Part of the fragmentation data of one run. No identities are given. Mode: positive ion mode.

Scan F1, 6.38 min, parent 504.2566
| m/z | rel. int. |
|---|---|
| 501.325 | 893 |
| 460.173 | 968 |
| 420.189 | 741 |
| 381.207 | 999 |
| 313.077 | 787 |
| 239.266 | 802 |
| 236.991 | 787 |
| 227.138 | 878 |
| 198.857 | 802 |
| 194.163 | 817 |

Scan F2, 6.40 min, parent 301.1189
| m/z | rel. int. |
|---|---|
| 285.170 | 433 |
| 264.238 | 433 |
| 246.075 | 610 |
| 245.078 | 999 |
| 243.187 | 416 |
| 235.184 | 513 |
| 230.971 | 407 |
| 230.164 | 531 |
| 224.042 | 478 |
| 121.017 | 442 |

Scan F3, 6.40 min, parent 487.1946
| m/z | rel. int. |
|---|---|
| 425.138 | 671 |
| 424.182 | 999 |
| 419.183 | 725 |
| 415.317 | 766 |
| 383.151 | 712 |
| 342.267 | 766 |
| 340.216 | 698 |
| 222.977 | 712 |
| 212.099 | 780 |
| 199.123 | 835 |

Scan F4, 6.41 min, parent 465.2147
| m/z | rel. int. |
|---|---|
| 463.275 | 94 |
| 423.192 | 90 |
| 386.308 | 160 |
| 385.293 | 999 |
| 383.163 | 88 |
| 371.166 | 94 |
| 312.187 | 101 |
| 136.923 | 97 |
| 131.001 | 94 |
| 114.093 | 88 |

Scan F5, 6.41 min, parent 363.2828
| m/z | rel. int. |
|---|---|
| 361.236 | 183 |
| 347.143 | 196 |
| 302.169 | 221 |
| 302.140 | 387 |
| 301.934 | 225 |
| 301.142 | 999 |
| 257.155 | 191 |
| 250.092 | 183 |
| 191.117 | 174 |
| 95.033 | 191 |

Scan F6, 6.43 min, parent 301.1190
| m/z | rel. int. |
|---|---|
| 293.908 | 819 |
| 285.288 | 699 |
| 265.244 | 879 |
| 245.220 | 679 |
| 245.083 | 999 |
| 237.024 | 819 |
| 223.970 | 999 |
| 206.087 | 859 |
| 156.027 | 819 |
| 155.175 | 739 |

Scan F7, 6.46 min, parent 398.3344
| m/z | rel. int. |
|---|---|
| 396.284 | 258 |
| 310.285 | 613 |
| 309.310 | 283 |
| 309.276 | 999 |
| 308.856 | 304 |
| 293.693 | 324 |
| 279.191 | 242 |
| 247.243 | 294 |
| 233.177 | 273 |
| 209.082 | 247 |

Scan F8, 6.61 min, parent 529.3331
| m/z | rel. int. |
|---|---|
| 486.721 | 449 |
| 403.235 | 923 |
| 373.689 | 500 |
| 335.251 | 483 |
| 291.229 | 703 |
| 232.129 | 483 |
| 177.122 | 483 |
| 166.093 | 491 |
| 155.094 | 491 |
| 133.086 | 999 |

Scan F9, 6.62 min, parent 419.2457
| m/z | rel. int. |
|---|---|
| 417.377 | 994 |
| 416.373 | 999 |
| 405.363 | 209 |
| 348.268 | 174 |
| 313.317 | 198 |
| 312.300 | 280 |
| 283.264 | 186 |
| 247.131 | 165 |
| 215.092 | 165 |
| 185.095 | 180 |

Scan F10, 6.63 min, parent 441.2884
| m/z | rel. int. |
|---|---|
| 439.358 | 960 |
| 438.355 | 999 |
| 402.265 | 145 |
| 317.186 | 85 |
| 316.215 | 105 |
| 315.178 | 220 |
| 310.269 | 82 |
| 209.120 | 76 |
| 132.108 | 83 |
| 110.850 | 102 |

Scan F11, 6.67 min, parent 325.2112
| m/z | rel. int. |
|---|---|
| 323.219 | 632 |
| 308.018 | 531 |
| 303.291 | 519 |
| 286.308 | 670 |
| 285.278 | 999 |
| 264.973 | 658 |
| 249.970 | 746 |
| 176.135 | 481 |
| 115.043 | 569 |
| 111.047 | 759 |

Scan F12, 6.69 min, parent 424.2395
| m/z | rel. int. |
|---|---|
| 421.793 | 602 |
| 421.256 | 941 |
| 371.231 | 838 |
| 364.864 | 602 |
| 355.110 | 676 |
| 324.365 | 867 |
| 324.326 | 999 |
| 294.208 | 750 |
| 240.146 | 632 |
| 231.891 | 735 |

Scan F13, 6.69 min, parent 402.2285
| m/z | rel. int. |
|---|---|
| 400.354 | 839 |
| 400.311 | 760 |
| 399.263 | 504 |
| 360.114 | 495 |
| 310.295 | 495 |
| 308.985 | 468 |
| 283.264 | 999 |
| 281.180 | 504 |
| 177.105 | 513 |
| 94.969 | 468 |

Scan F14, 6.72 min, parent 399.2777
| m/z | rel. int. |
|---|---|
| 397.173 | 640 |
| 363.304 | 749 |
| 334.785 | 578 |
| 322.976 | 593 |
| 316.221 | 734 |
| 271.153 | 999 |
| 252.141 | 905 |
| 168.014 | 609 |
| 133.067 | 812 |
| 108.089 | 562 |

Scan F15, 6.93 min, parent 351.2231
| m/z | rel. int. |
|---|---|
| 349.111 | 754 |
| 331.301 | 859 |
| 318.665 | 999 |
| 311.218 | 701 |
| 286.126 | 806 |
| 230.144 | 754 |
| 160.130 | 736 |
| 142.936 | 789 |
| 97.110 | 824 |
| 90.979 | 876 |

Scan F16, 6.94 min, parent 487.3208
| m/z | rel. int. |
|---|---|
| 484.591 | 901 |
| 466.555 | 835 |
| 459.372 | 999 |
| 443.696 | 852 |
| 349.004 | 737 |
| 331.905 | 819 |
| 329.340 | 933 |
| 317.093 | 720 |
| 271.113 | 950 |
| 149.059 | 868 |

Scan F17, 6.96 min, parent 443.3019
| m/z | rel. int. |
|---|---|
| 439.452 | 711 |
| 402.266 | 681 |
| 388.201 | 999 |
| 385.954 | 666 |
| 385.176 | 893 |
| 347.986 | 681 |
| 311.291 | 772 |
| 306.777 | 666 |
| 215.904 | 651 |
| 126.063 | 666 |

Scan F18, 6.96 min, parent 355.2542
| m/z | rel. int. |
|---|---|
| 352.678 | 572 |
| 332.307 | 999 |
| 331.301 | 395 |
| 330.743 | 614 |
| 305.106 | 541 |
| 288.920 | 427 |
| 259.259 | 427 |
| 226.952 | 645 |
| 204.844 | 427 |
| 170.169 | 468 |

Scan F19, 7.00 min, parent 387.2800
| m/z | rel. int. |
|---|---|
| 385.297 | 999 |
| 385.149 | 489 |
| 313.275 | 541 |
| 295.200 | 489 |
| 275.128 | 551 |
| 239.232 | 531 |
| 239.097 | 541 |
| 213.985 | 666 |
| 133.086 | 510 |
| 97.100 | 520 |

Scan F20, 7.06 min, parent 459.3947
| m/z | rel. int. |
|---|---|
| 439.348 | 649 |
| 431.940 | 699 |
| 421.190 | 666 |
| 409.271 | 849 |
| 387.402 | 883 |
| 311.320 | 999 |
| 292.189 | 683 |
| 206.874 | 649 |
| 156.067 | 966 |
| 154.946 | 699 |

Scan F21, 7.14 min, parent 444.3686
| m/z | rel. int. |
|---|---|
| 416.935 | 126 |
| 407.868 | 139 |
| 376.993 | 131 |
| 311.294 | 999 |
| 293.170 | 117 |
| 290.763 | 122 |
| 242.153 | 119 |
| 214.874 | 141 |
| 138.923 | 122 |
| 97.103 | 156 |

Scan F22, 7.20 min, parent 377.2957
| m/z | rel. int. |
|---|---|
| 375.427 | 328 |
| 375.117 | 343 |
| 365.965 | 420 |
| 334.706 | 336 |
| 331.101 | 397 |
| 317.207 | 282 |
| 195.125 | 999 |
| 184.211 | 427 |
| 133.090 | 389 |
| 110.014 | 381 |

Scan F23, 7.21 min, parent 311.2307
| m/z | rel. int. |
|---|---|
| 309.137 | 602 |
| 294.722 | 647 |
| 272.189 | 999 |
| 205.973 | 691 |
| 191.068 | 544 |
| 179.103 | 691 |
| 171.074 | 632 |
| 126.019 | 706 |
| 122.112 | 750 |
| 95.086 | 882 |

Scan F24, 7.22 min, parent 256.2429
| m/z | rel. int. |
|---|---|
| 240.194 | 629 |
| 214.087 | 832 |
| 213.104 | 407 |
| 188.079 | 814 |
| 187.172 | 647 |
| 153.818 | 999 |
| 118.065 | 629 |

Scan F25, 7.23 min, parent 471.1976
| m/z | rel. int. |
|---|---|
| 469.377 | 999 |
| 468.233 | 741 |
| 434.711 | 696 |
| 428.074 | 757 |
| 401.755 | 620 |
| 369.425 | 787 |
| 268.962 | 666 |
| 199.127 | 787 |
| 155.201 | 605 |
| 133.081 | 726 |

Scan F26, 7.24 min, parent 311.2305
| m/z | rel. int. |
|---|---|
| 309.190 | 999 |
| 292.223 | 711 |
| 204.915 | 884 |
| 198.897 | 787 |
| 182.157 | 826 |
| 177.170 | 980 |
| 174.014 | 826 |
| 172.845 | 865 |
| 105.077 | 884 |
| 98.867 | 807 |

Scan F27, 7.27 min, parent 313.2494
| m/z | rel. int. |
|---|---|
| 311.289 | 285 |
| 311.253 | 999 |
| 297.255 | 388 |
| 281.248 | 285 |
| 275.247 | 309 |
| 257.255 | 468 |
| 229.101 | 396 |
| 137.140 | 396 |
| 109.112 | 357 |
| 99.043 | 420 |

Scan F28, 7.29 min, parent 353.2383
| m/z | rel. int. |
|---|---|
| 351.353 | 184 |
| 338.342 | 999 |
| 322.234 | 196 |
| 314.107 | 248 |
| 313.289 | 503 |
| 284.242 | 248 |
| 241.058 | 204 |
| 227.067 | 196 |
| 212.205 | 176 |
| 210.048 | 184 |

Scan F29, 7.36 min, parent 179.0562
| m/z | rel. int. |
|---|---|
| 162.061 | 503 |
| 161.060 | 999 |
| 161.025 | 271 |
| 155.072 | 380 |
| 134.066 | 367 |
| 133.063 | 458 |
| 132.060 | 271 |
| 118.044 | 644 |
| 103.055 | 342 |
| 94.051 | 309 |

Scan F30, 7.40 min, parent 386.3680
| m/z | rel. int. |
|---|---|
| 370.389 | 152 |
| 369.391 | 402 |
| 368.389 | 999 |
| 366.371 | 97 |
| 350.379 | 165 |
| 318.871 | 91 |
| 297.708 | 91 |
| 187.202 | 90 |
| 175.909 | 91 |
| 153.060 | 94 |

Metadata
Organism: Homo sapiens
Acquired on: maXis
Clinical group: healthy
Extract: ethanol-water (1:1)
Material: skin swab
Method: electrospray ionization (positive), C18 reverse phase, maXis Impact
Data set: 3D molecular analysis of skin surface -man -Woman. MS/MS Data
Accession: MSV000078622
